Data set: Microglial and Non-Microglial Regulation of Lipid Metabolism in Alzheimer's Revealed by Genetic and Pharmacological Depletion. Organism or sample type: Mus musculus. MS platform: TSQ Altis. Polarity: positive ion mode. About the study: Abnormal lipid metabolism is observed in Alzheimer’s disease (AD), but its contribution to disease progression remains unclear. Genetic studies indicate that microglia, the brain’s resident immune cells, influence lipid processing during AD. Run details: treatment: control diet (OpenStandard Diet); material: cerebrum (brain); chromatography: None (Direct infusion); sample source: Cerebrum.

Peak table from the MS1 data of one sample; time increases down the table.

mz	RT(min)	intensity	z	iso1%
852.7	0.82	2.9e5	-	-
992.5	0.82	2.8e5	-	-
924.9	0.82	2.8e5	-	-
880.1	0.82	2.5e5	-	-
950.1	0.82	2.4e5	-	-
875.7	0.82	2.2e5	-	-
629.5	0.83	1.0e6	-	-
925.7	0.83	3.0e5	-	-
948.0	0.83	2.7e5	1	86
947.4	0.83	2.7e5	-	-
992.9	0.83	2.6e5	-	-
906.7	0.83	2.4e5	-	-
973.1	0.83	2.4e5	-	-
979.6	0.83	2.4e5	-	-
557.5	0.83	2.1e5	-	-
668.2	0.83	2.1e5	-	-
785.7	0.85	1.8e6	-	-
778.4	0.85	4.0e5	-	-
828.3	0.85	3.6e5	-	-
826.9	0.85	3.5e5	-	-
969.6	0.85	3.1e5	1	82
858.0	0.85	3.0e5	-	-
996.2	0.85	2.7e5	-	-
944.7	0.85	2.7e5	-	-
894.1	0.85	2.5e5	-	-
619.7	0.85	2.4e5	-	-
956.7	0.85	2.3e5	-	-
627.1	0.85	2.1e5	-	-
912.0	0.87	3.5e5	-	-
871.7	0.87	3.2e5	-	-
963.7	0.87	3.1e5	-	-
996.9	0.87	3.0e5	-	-
984.0	0.87	2.7e5	-	-
882.2	0.87	2.7e5	-	-
577.5	0.87	2.6e5	-	-
593.2	0.87	2.6e5	-	-
945.2	0.87	2.3e5	-	-
569.7	0.87	2.2e5	-	-
863.6	0.89	3.8e5	1	81
691.1	0.89	2.9e5	-	-
908.8	0.89	2.9e5	-	-
928.6	0.89	2.7e5	-	-
877.5	0.89	2.7e5	-	-
923.8	0.89	2.6e5	-	-
891.9	0.89	2.6e5	-	-
933.0	0.89	2.6e5	-	-
711.8	0.89	2.5e5	-	-
959.2	0.89	2.5e5	-	-
886.2	0.89	2.1e5	-	-
998.8	0.90	4.9e5	-	-
673.5	0.90	3.7e5	-	-
719.6	0.90	3.3e5	-	-
992.1	0.90	2.9e5	-	-
674.8	0.90	2.8e5	-	-
930.1	0.90	2.8e5	-	-
973.3	0.90	2.8e5	-	-
867.6	0.90	2.8e5	-	-
990.5	0.90	2.7e5	1	75
698.5	0.90	2.6e5	-	-
961.2	0.90	2.5e5	1	94
994.5	0.90	2.4e5	-	-
708.4	0.92	3.9e5	-	-
974.7	0.92	3.7e5	-	-
621.4	0.92	3.5e5	-	-
748.8	0.92	3.5e5	-	-
998.5	0.92	2.8e5	-	-
924.6	0.92	2.6e5	-	-
986.3	0.92	2.6e5	-	-
910.5	0.92	2.4e5	-	-
553.3	0.92	2.4e5	-	-
908.3	0.92	2.4e5	-	-
543.2	0.92	2.2e5	-	-
687.6	0.94	7.5e5	-	-
749.5	0.94	4.7e5	-	-
989.1	0.94	3.0e5	-	-
958.1	0.94	2.6e5	-	-
872.4	0.94	2.5e5	-	-
944.3	0.94	2.5e5	-	-
968.4	0.94	2.5e5	-	-
902.2	0.94	2.4e5	-	-
917.1	0.94	2.4e5	-	-
555.4	0.94	2.2e5	-	-
862.3	0.94	2.2e5	-	-
979.6	0.94	2.1e5	-	-
942.4	0.94	2.1e5	-	-
636.6	0.95	6.3e5	-	-
875.5	0.95	3.6e5	1	76
637.2	0.95	3.6e5	-	-
585.5	0.95	3.3e5	-	-
951.6	0.95	2.5e5	-	-
976.1	0.95	2.3e5	-	-
933.4	0.95	2.2e5	-	-
650.6	0.95	2.1e5	-	-
734.6	0.97	1.2e6	-	-
672.2	0.97	3.7e5	-	-
838.9	0.97	3.4e5	-	-
751.0	0.97	3.1e5	-	-
907.1	0.97	2.8e5	-	-
974.1	0.97	2.6e5	-	-
926.4	0.97	2.5e5	-	-
867.2	0.99	4.4e5	-	-
829.4	0.99	3.9e5	-	-
870.9	0.99	3.4e5	-	-
876.0	0.99	2.6e5	-	-
912.6	0.99	2.3e5	-	-
993.5	0.99	2.3e5	-	-
939.1	0.99	2.2e5	-	-
941.5	0.99	2.1e5	-	-
938.1	0.99	2.1e5	-	-
890.5	1.00	7.0e5	1	41
866.6	1.00	2.7e5	-	-
920.0	5.02	4.3e5	-	-
919.1	5.02	3.2e5	-	-
700.0	5.02	3.1e5	-	-
777.7	5.05	1.1e6	-	-
608.4	5.05	3.1e5	-	-
746.4	5.06	4.7e5	-	-
870.3	5.06	2.4e5	-	-
672.9	5.08	3.7e5	1	52
675.9	5.08	2.6e5	-	-
920.6	5.09	4.0e5	-	-
748.9	5.09	3.1e5	-	-
885.3	5.09	2.4e5	-	-
923.6	5.09	2.2e5	-	-
984.3	5.09	2.1e5	-	-
892.5	5.10	3.3e5	-	-
987.0	5.10	2.6e5	-	-
676.4	5.12	4.8e5	-	-
732.0	5.12	2.7e5	-	-
640.3	5.13	3.0e5	-	-
889.6	5.13	2.8e5	-	-
945.3	5.13	2.2e5	-	-
838.3	5.14	4.3e5	-	-
873.3	5.14	2.4e5	-	-
851.3	5.16	2.3e5	-	-
663.7	5.16	2.2e5	-	-
862.3	5.16	2.1e5	-	-
965.7	5.17	3.3e5	-	-
611.1	5.17	2.9e5	-	-
947.7	5.17	2.2e5	-	-
879.0	5.17	2.1e5	-	-
935.0	5.18	2.8e5	-	-
733.1	5.18	2.6e5	-	-
990.0	5.18	2.3e5	-	-
778.8	5.20	5.8e5	-	-
673.4	5.20	4.3e5	-	-
749.3	5.20	3.8e5	-	-
912.9	5.20	3.6e5	-	-
871.5	5.20	3.1e5	-	-
825.5	5.20	2.8e5	-	-
707.2	5.20	2.3e5	-	-
933.7	5.20	2.2e5	-	-
674.5	5.21	7.4e5	-	-
844.9	5.21	2.4e5	-	-
672.6	5.21	2.4e5	-	-
881.4	5.21	2.2e5	-	-
674.2	5.22	1.1e6	1	49
862.6	5.22	3.4e5	1	82
725.5	5.22	3.0e5	-	-
944.1	5.22	2.4e5	-	-
877.0	5.22	2.2e5	-	-
956.9	5.22	2.2e5	-	-
950.2	5.22	2.2e5	-	-
951.0	5.22	2.1e5	-	-
639.7	5.24	4.0e5	-	-
985.4	5.24	3.9e5	-	-
823.7	5.24	3.1e5	-	-
957.8	5.24	2.4e5	1	93
697.7	5.24	2.2e5	-	-
868.5	5.24	2.2e5	-	-
719.2	5.24	2.1e5	-	-
984.7	5.25	4.6e5	-	-
645.8	5.25	2.9e5	-	-
957.4	5.25	2.4e5	-	-
924.1	5.25	2.1e5	1	89
978.5	5.25	2.1e5	-	-
701.5	5.26	8.1e5	-	-
961.8	5.26	3.3e5	-	-
960.8	5.26	2.9e5	-	-
829.0	5.28	4.2e5	-	-
900.9	5.28	2.4e5	-	-
911.4	5.28	2.2e5	-	-
927.4	5.28	2.1e5	-	-
855.7	5.29	8.6e5	1	77
604.5	5.29	7.3e5	-	-
710.4	5.29	5.0e5	-	-
951.7	5.29	3.4e5	-	-
905.0	5.29	2.4e5	-	-
721.1	5.29	2.3e5	-	-
918.2	5.30	4.0e5	-	-
686.2	5.30	3.9e5	-	-
643.3	5.30	2.6e5	-	-
973.1	5.30	2.5e5	-	-
993.8	5.30	2.2e5	-	-
852.5	5.32	2.9e5	-	-
651.5	5.32	2.9e5	-	-
910.7	5.32	2.4e5	-	-
655.4	5.33	3.6e5	1	49
657.5	5.33	3.4e5	-	-
986.7	5.33	3.0e5	-	-
869.2	5.33	2.4e5	-	-
972.7	5.33	2.3e5	-	-
663.6	5.33	2.3e5	-	-
882.7	5.33	2.3e5	-	-
644.5	5.33	2.2e5	-	-
653.4	5.34	8.1e5	1	57
854.6	5.34	5.0e5	-	-
654.2	5.34	3.0e5	-	-
857.3	5.34	2.7e5	-	-
858.3	5.34	2.5e5	-	-
867.7	5.34	2.5e5	-	-
916.9	5.34	2.3e5	-	-
609.0	5.34	2.2e5	-	-
860.7	5.36	5.4e5	-	-
862.5	5.36	3.9e5	-	-
997.6	5.36	3.1e5	-	-
728.8	5.36	2.5e5	-	-
825.9	5.36	2.5e5	-	-
967.8	5.36	2.4e5	-	-
997.0	5.36	2.2e5	-	-
705.5	5.37	4.9e5	-	-
826.5	5.37	3.3e5	-	-
854.9	5.37	3.0e5	-	-
698.5	5.37	2.6e5	-	-
712.0	5.37	2.4e5	-	-
677.8	5.37	2.1e5	-	-
937.6	5.38	5.1e5	-	-
870.8	5.38	2.5e5	-	-
641.6	5.38	2.3e5	-	-
891.2	5.40	4.1e5	-	-
890.7	5.40	3.9e5	-	-
866.3	5.40	2.1e5	-	-
972.8	5.40	2.1e5	-	-
869.4	5.41	2.5e5	-	-
655.7	5.41	2.3e5	-	-
911.4	5.41	2.2e5	-	-
607.2	5.41	2.1e5	-	-
612.0	5.41	2.1e5	-	-
911.9	5.42	7.1e5	-	-
747.6	5.42	5.5e5	-	-
912.6	5.42	3.6e5	-	-
884.8	5.42	2.8e5	-	-
629.9	5.42	2.7e5	-	-
930.0	5.42	2.6e5	-	-
894.6	5.42	2.5e5	-	-
717.1	5.42	2.5e5	-	-
906.7	5.42	2.4e5	1	74
888.2	5.42	2.3e5	-	-
880.6	5.42	2.1e5	-	-
870.3	5.44	3.3e5	1	66
864.3	5.44	2.7e5	1	85
928.9	5.44	2.5e5	-	-
727.9	5.44	2.4e5	-	-
926.9	5.44	2.3e5	-	-
931.6	5.44	2.2e5	1	93
676.9	5.44	2.1e5	-	-
962.3	5.44	2.1e5	-	-
899.2	5.44	2.1e5	-	-
715.2	5.45	3.2e5	-	-
929.6	5.45	3.2e5	-	-
703.3	5.45	2.5e5	-	-
942.7	5.45	2.3e5	-	-
919.5	5.45	2.3e5	-	-
956.5	5.45	2.2e5	-	-
710.6	5.46	8.9e5	-	-
954.2	5.46	3.9e5	1	62
673.7	5.46	3.7e5	-	-
674.8	5.46	3.4e5	-	-
854.0	5.46	2.9e5	-	-
647.2	5.46	2.5e5	-	-
917.7	5.46	2.5e5	-	-
701.9	5.46	2.4e5	-	-
982.7	5.46	2.3e5	-	-
876.1	5.46	2.1e5	-	-
958.7	5.46	2.1e5	-	-
651.1	5.48	5.1e5	1	39
878.6	5.48	3.7e5	-	-
897.2	5.48	2.9e5	-	-
983.8	5.48	2.6e5	-	-
896.2	5.48	2.3e5	-	-
905.5	5.48	2.3e5	-	-
941.4	5.48	2.2e5	-	-
971.5	5.50	2.2e5	-	-
667.0	5.50	2.1e5	-	-
988.7	5.50	2.0e5	-	-
896.6	5.52	4.4e5	-	-
702.6	5.52	3.5e5	-	-
948.7	5.52	2.3e5	-	-
638.7	5.52	2.1e5	-	-
629.5	5.53	1.4e6	-	-
719.2	5.53	2.6e5	-	-
994.6	5.53	2.5e5	-	-
827.4	5.53	2.5e5	-	-
997.2	5.53	2.4e5	-	-
992.6	5.53	2.1e5	-	-
703.6	5.54	3.3e5	-	-
936.0	5.54	2.1e5	-	-
657.3	5.56	5.6e5	-	-
657.7	5.56	3.7e5	-	-
929.7	5.56	2.9e5	-	-
863.8	5.56	2.6e5	-	-
676.4	5.56	2.4e5	-	-
920.4	5.56	2.3e5	-	-
938.6	5.56	2.2e5	-	-
974.5	5.56	2.1e5	-	-
952.3	5.56	2.1e5	-	-
954.6	5.57	4.3e5	1	64
652.6	5.57	4.3e5	-	-
672.9	5.57	3.2e5	-	-
860.3	5.57	3.1e5	-	-
828.1	5.57	2.9e5	-	-
986.7	5.57	2.7e5	-	-
884.4	5.57	2.3e5	-	-
883.3	5.57	2.1e5	-	-
964.6	5.57	2.1e5	-	-
624.4	5.57	2.1e5	-	-
747.7	5.58	4.7e5	-	-
980.0	5.58	3.4e5	-	-
968.7	5.58	2.2e5	-	-
895.6	5.61	4.5e5	-	-
751.0	5.61	3.0e5	-	-
852.0	5.61	2.2e5	-	-
923.5	5.61	2.1e5	-	-
929.3	5.61	2.1e5	-	-
716.2	5.61	2.0e5	-	-
709.6	5.62	5.6e5	-	-
872.1	5.62	2.4e5	1	81
700.0	5.62	2.4e5	-	-
691.5	5.64	5.7e5	-	-
876.6	5.64	2.8e5	1	82
969.6	5.64	2.4e5	-	-
933.7	5.64	2.3e5	-	-
650.9	5.64	2.2e5	-	-
904.2	5.64	2.2e5	-	-
994.3	5.64	2.1e5	-	-
619.5	5.65	5.9e5	1	56
985.2	5.65	3.0e5	-	-
824.0	5.65	2.8e5	-	-
985.8	5.65	2.5e5	-	-
728.0	5.65	2.2e5	-	-
718.2	5.65	2.1e5	-	-
953.6	5.65	2.1e5	-	-
811.8	5.66	4.1e5	-	-
989.5	5.66	2.2e5	-	-
646.5	5.68	7.1e5	-	-
981.2	5.68	2.8e5	-	-
911.9	5.68	2.2e5	-	-
641.4	5.68	2.2e5	-	-
902.2	5.68	2.1e5	-	-
883.8	5.69	5.3e5	-	-
689.8	5.70	2.3e5	-	-
960.1	5.70	2.2e5	-	-
702.0	5.70	2.2e5	-	-
932.7	5.70	2.1e5	-	-
900.7	5.72	5.5e5	-	-
809.1	5.72	4.2e5	-	-
717.8	5.72	2.8e5	-	-
677.4	5.72	2.6e5	-	-
970.9	5.72	2.5e5	-	-
914.2	5.72	2.0e5	-	-
942.9	5.73	3.8e5	-	-
704.9	5.73	2.2e5	-	-
920.9	5.73	2.1e5	-	-
731.7	5.74	5.4e5	-	-
931.2	5.74	3.3e5	-	-
640.8	5.74	2.4e5	-	-
906.4	5.74	2.2e5	-	-
673.3	5.76	7.4e5	-	-
723.9	5.76	4.6e5	-	-
672.3	5.76	4.5e5	-	-
823.5	5.76	2.9e5	-	-
613.2	5.76	2.8e5	-	-
887.3	5.76	2.7e5	-	-
704.2	5.76	2.4e5	-	-
954.1	5.76	2.1e5	-	-
856.3	5.77	3.0e5	-	-
981.6	5.77	2.8e5	-	-
945.8	5.77	2.3e5	-	-
921.6	5.77	2.2e5	-	-
668.4	5.78	3.0e5	-	-
826.1	5.78	2.3e5	-	-
940.5	5.78	2.2e5	-	-
658.8	5.78	2.1e5	-	-
663.1	5.78	2.1e5	-	-
924.6	5.80	3.0e5	-	-
869.9	5.81	4.6e5	-	-
704.6	5.81	2.7e5	-	-
622.4	5.82	3.3e5	-	-
916.1	5.82	2.6e5	-	-
863.6	5.82	2.1e5	-	-
907.9	5.84	3.8e5	1	83
608.3	5.84	2.3e5	-	-
879.7	5.85	3.2e5	1	61
980.4	5.85	2.6e5	-	-
666.4	5.85	2.3e5	-	-
955.7	5.85	2.3e5	-	-
968.4	5.85	2.2e5	-	-
845.6	5.86	6.2e5	-	-
617.5	5.86	6.1e5	-	-
899.2	5.86	3.2e5	-	-
